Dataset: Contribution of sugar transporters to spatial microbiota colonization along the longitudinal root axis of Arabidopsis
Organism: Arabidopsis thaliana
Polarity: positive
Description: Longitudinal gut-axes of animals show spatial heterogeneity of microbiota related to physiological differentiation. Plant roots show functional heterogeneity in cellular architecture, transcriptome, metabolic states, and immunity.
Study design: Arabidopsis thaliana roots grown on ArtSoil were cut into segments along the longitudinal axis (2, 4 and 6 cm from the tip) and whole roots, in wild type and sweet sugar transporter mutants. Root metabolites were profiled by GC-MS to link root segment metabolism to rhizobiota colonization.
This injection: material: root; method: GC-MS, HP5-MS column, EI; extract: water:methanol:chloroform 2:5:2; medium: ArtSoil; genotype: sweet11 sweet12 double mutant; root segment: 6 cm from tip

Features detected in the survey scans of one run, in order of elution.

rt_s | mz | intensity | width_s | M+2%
975 | 203.1 | 2.2e3 | 2 | -
975 | 382.1 | 2.1e3 | 2 | -
975 | 135.0 | 1.9e3 | 3 | -
975 | 81.0 | 1.4e3 | 3 | -
975 | 417.1 | 1.2e3 | 2 | -
975 | 507.3 | 5.7e3 | 2 | -
975 | 419.1 | 2.6e3 | 2 | 19
975 | 215.0 | 2.1e3 | 2 | -
975 | 175.0 | 1.5e3 | 2 | -
975 | 279.0 | 1.2e3 | 2 | -
975 | 327.0 | 1.2e3 | 3 | -
976 | 281.0 | 7.0e3 | 3 | -
976 | 282.0 | 2.3e3 | 2 | -
976 | 429.1 | 1.9e3 | 2 | -
976 | 415.0 | 1.3e3 | 2 | -
976 | 283.0 | 1.3e3 | 2 | -
976 | 341.1 | 2.5e3 | 3 | -
976 | 358.1 | 6.6e3 | 2 | 8
981 | 146.0 | 1.2e3 | 5 | -
981 | 132.0 | 3.1e3 | 2 | -
981 | 129.0 | 2.5e3 | 4 | -
981 | 117.0 | 4.8e3 | 2 | -
982 | 327.2 | 4.4e3 | 2 | -
982 | 145.0 | 1.6e3 | 2 | -
984 | 341.0 | 1.3e3 | 3 | -
984 | 219.0 | 1.4e3 | 4 | -
984 | 361.2 | 7.6e3 | 1 | 16
984 | 243.0 | 1.8e3 | 2 | -
984 | 271.0 | 1.7e3 | 1 | -
985 | 169.0 | 2.2e3 | 2 | -
985 | 218.0 | 1.8e3 | 4 | -
985 | 189.0 | 1.2e3 | 5 | -
985 | 305.1 | 1.3e3 | 3 | -
986 | 205.1 | 5.6e3 | 2 | -
986 | 320.1 | 3.4e3 | 2 | -
986 | 321.1 | 1.7e3 | 2 | -
986 | 206.0 | 1.7e3 | 3 | -
986 | 111.0 | 1.2e3 | 2 | -
986 | 83.9 | 1.2e3 | 3 | -
986 | 319.1 | 8.9e3 | 2 | -
986 | 103.0 | 4.4e3 | 4 | -
986 | 229.0 | 1.3e3 | 3 | -
986 | 262.1 | 1.2e3 | 2 | -
986 | 97.0 | 1.9e3 | 2 | -
986 | 157.0 | 1.6e3 | 3 | -
986 | 89.0 | 1.5e3 | 3 | -
986 | 83.0 | 1.5e3 | 3 | -
987 | 85.1 | 1.2e3 | 2 | -
989 | 290.1 | 2.8e3 | 2 | -
990 | 301.1 | 1.7e3 | 2 | -
990 | 217.1 | 5.9e3 | 3 | -
990 | 316.1 | 5.2e3 | 2 | 16
990 | 202.0 | 2.5e3 | 2 | -
993 | 204.0 | 2.5e3 | 2 | -
995 | 125.0 | 1.2e3 | 2 | -
995 | 126.0 | 3.9e3 | 3 | -
995 | 111.0 | 1.7e3 | 2 | -
996 | 157.1 | 5.8e3 | 2 | 12
996 | 155.0 | 2.6e3 | 2 | -
996 | 139.1 | 2.5e3 | 2 | -
996 | 83.0 | 1.7e3 | 2 | -
996 | 97.1 | 2.2e3 | 3 | -
996 | 229.1 | 1.7e3 | 2 | -
996 | 319.1 | 2.2e3 | 4 | -
998 | 205.0 | 1.4e3 | 5 | -
999 | 257.1 | 1.2e3 | 2 | -
1001 | 221.1 | 6.6e3 | 2 | 17
1001 | 295.1 | 3.4e3 | 2 | 19
1001 | 369.1 | 2.0e3 | 2 | -
1001 | 282.0 | 1.3e3 | 2 | -
1001 | 125.0 | 1.8e3 | 2 | -
1002 | 215.0 | 1.2e3 | 3 | -
1002 | 126.0 | 6.0e3 | 2 | -
1002 | 155.0 | 3.7e3 | 3 | -
1002 | 83.1 | 2.5e3 | 2 | -
1002 | 111.0 | 2.5e3 | 2 | -
1002 | 143.0 | 1.5e3 | 2 | -
1002 | 201.0 | 1.3e3 | 3 | -
1002 | 157.1 | 8.2e3 | 2 | 11
1002 | 139.1 | 4.1e3 | 2 | -
1002 | 97.0 | 3.5e3 | 3 | -
1002 | 229.1 | 2.5e3 | 2 | -
1002 | 108.0 | 1.5e3 | 2 | -
1002 | 231.0 | 1.5e3 | 2 | -
1002 | 247.1 | 1.3e3 | 3 | -
1004 | 70.0 | 1.3e3 | 5 | -
1004 | 85.1 | 3.7e3 | 2 | -
1004 | 71.1 | 3.9e3 | 2 | -
1004 | 113.0 | 1.8e3 | 4 | -
1004 | 99.1 | 1.4e3 | 3 | -
1005 | 218.0 | 2.2e3 | 4 | -
1011 | 83.0 | 3.0e3 | 6 | -
1011 | 229.1 | 2.5e3 | 2 | -
1011 | 150.1 | 2.3e3 | 2 | -
1011 | 139.0 | 2.2e3 | 2 | -
1012 | 81.0 | 5.0e3 | 2 | -
1012 | 97.0 | 3.7e3 | 4 | -
1012 | 262.2 | 3.0e3 | 2 | -
1012 | 82.0 | 2.7e3 | 2 | -
1012 | 109.0 | 2.5e3 | 2 | -
1012 | 136.0 | 1.6e3 | 2 | -
1012 | 178.1 | 1.5e3 | 2 | -
1012 | 409.1 | 1.4e3 | 1 | -
1012 | 164.0 | 1.3e3 | 2 | -
1012 | 137.0 | 1.3e3 | 4 | -
1012 | 157.1 | 5.8e3 | 2 | -
1012 | 337.2 | 5.4e3 | 2 | -
1012 | 96.0 | 3.5e3 | 8 | -
1012 | 155.0 | 2.5e3 | 2 | -
1012 | 110.0 | 2.1e3 | 6 | -
1012 | 68.0 | 1.9e3 | 2 | -
1012 | 111.0 | 1.6e3 | 4 | -
1012 | 220.1 | 1.4e3 | 2 | -
1013 | 185.0 | 1.8e3 | 2 | -
1013 | 84.0 | 1.8e3 | 6 | -
1013 | 98.0 | 1.6e3 | 6 | -
1013 | 117.0 | 8.4e3 | 6 | -
1013 | 339.2 | 7.6e3 | 2 | -
1013 | 145.0 | 3.6e3 | 6 | -
1013 | 199.0 | 1.6e3 | 3 | -
1013 | 180.1 | 1.5e3 | 2 | -
1013 | 264.2 | 1.4e3 | 2 | -
1014 | 129.0 | 6.6e3 | 6 | -
1014 | 132.0 | 2.2e3 | 6 | -
1014 | 222.1 | 1.9e3 | 2 | -
1014 | 146.0 | 1.6e3 | 4 | -
1014 | 116.0 | 1.3e3 | 6 | -
1014 | 354.2 | 1.2e3 | 1 | -
1014 | 123.0 | 1.4e3 | 6 | -
1014 | 160.0 | 1.9e3 | 2 | -
1015 | 262.1 | 1.8e3 | 2 | -
1015 | 95.0 | 4.6e3 | 3 | -
1015 | 67.0 | 4.1e3 | 5 | -
1015 | 93.0 | 3.3e3 | 3 | -
1015 | 80.0 | 3.1e3 | 3 | -
1015 | 108.0 | 2.9e3 | 2 | -
1015 | 135.1 | 2.7e3 | 3 | -
1015 | 337.2 | 2.7e3 | 2 | -
1015 | 121.0 | 2.4e3 | 2 | -
1015 | 94.0 | 2.0e3 | 3 | -
1015 | 173.0 | 1.4e3 | 3 | -
1015 | 107.0 | 2.1e3 | 3 | -
1015 | 130.0 | 1.8e3 | 8 | -
1015 | 335.2 | 1.7e3 | 2 | -
1015 | 122.0 | 1.4e3 | 2 | -
1015 | 101.0 | 1.5e3 | 3 | -
1016 | 357.0 | 1.2e3 | 2 | -
1016 | 299.0 | 1.2e3 | 2 | -
1016 | 264.1 | 1.2e3 | 2 | -
1016 | 339.3 | 6.5e3 | 2 | -
1016 | 341.1 | 1.2e3 | 3 | -
1016 | 222.1 | 1.6e3 | 2 | -
1018 | 337.1 | 2.1e3 | 2 | -
1018 | 202.0 | 1.3e3 | 2 | -
1018 | 262.1 | 2.2e3 | 2 | -
1018 | 221.0 | 1.9e3 | 2 | -
1018 | 114.0 | 1.2e3 | 2 | -
1018 | 217.0 | 5.3e3 | 3 | -
1018 | 364.1 | 1.9e3 | 2 | -
1018 | 305.0 | 1.5e3 | 2 | -
1018 | 189.0 | 1.6e3 | 3 | -
1018 | 393.1 | 1.3e3 | 2 | -
1018 | 394.1 | 1.2e3 | 2 | -
1020 | 372.2 | 5.2e3 | 2 | 14
1020 | 171.0 | 2.5e3 | 2 | -
1023 | 105.9 | 1.5e3 | 3 | -
1023 | 121.1 | 5.3e3 | 2 | -
1023 | 96.0 | 4.8e3 | 2 | -
1023 | 107.0 | 4.1e3 | 2 | -
1023 | 168.1 | 2.5e3 | 2 | -
1023 | 163.1 | 1.6e3 | 2 | -
1023 | 286.1 | 1.4e3 | 2 | -
1023 | 99.0 | 9.3e3 | 2 | -
1023 | 89.0 | 8.9e3 | 2 | -
1023 | 61.0 | 8.3e3 | 2 | 9
1023 | 70.1 | 7.7e3 | 2 | -
1023 | 188.1 | 7.3e3 | 2 | -
1023 | 112.1 | 7.2e3 | 2 | -
1023 | 135.1 | 6.1e3 | 2 | -
1023 | 199.1 | 5.8e3 | 2 | -
1023 | 173.0 | 5.8e3 | 2 | -
1023 | 93.0 | 5.4e3 | 2 | -
1023 | 229.1 | 5.3e3 | 2 | -
1023 | 125.1 | 5.1e3 | 2 | -
1023 | 311.2 | 4.8e3 | 2 | -
1023 | 115.0 | 4.5e3 | 2 | -
1023 | 82.1 | 4.5e3 | 2 | -
1023 | 213.1 | 4.4e3 | 2 | -
1023 | 154.1 | 4.4e3 | 2 | -
1023 | 157.0 | 4.3e3 | 2 | -
1023 | 285.2 | 4.2e3 | 2 | -
1023 | 223.2 | 4.0e3 | 2 | -
1023 | 123.1 | 4.0e3 | 1 | -
1023 | 339.2 | 3.1e3 | 2 | -
1023 | 210.1 | 3.0e3 | 2 | -
1023 | 87.0 | 2.7e3 | 2 | -
1023 | 153.0 | 2.7e3 | 2 | -
1023 | 113.0 | 2.5e3 | 2 | -
1023 | 216.1 | 2.5e3 | 2 | -
1023 | 237.1 | 1.8e3 | 1 | -
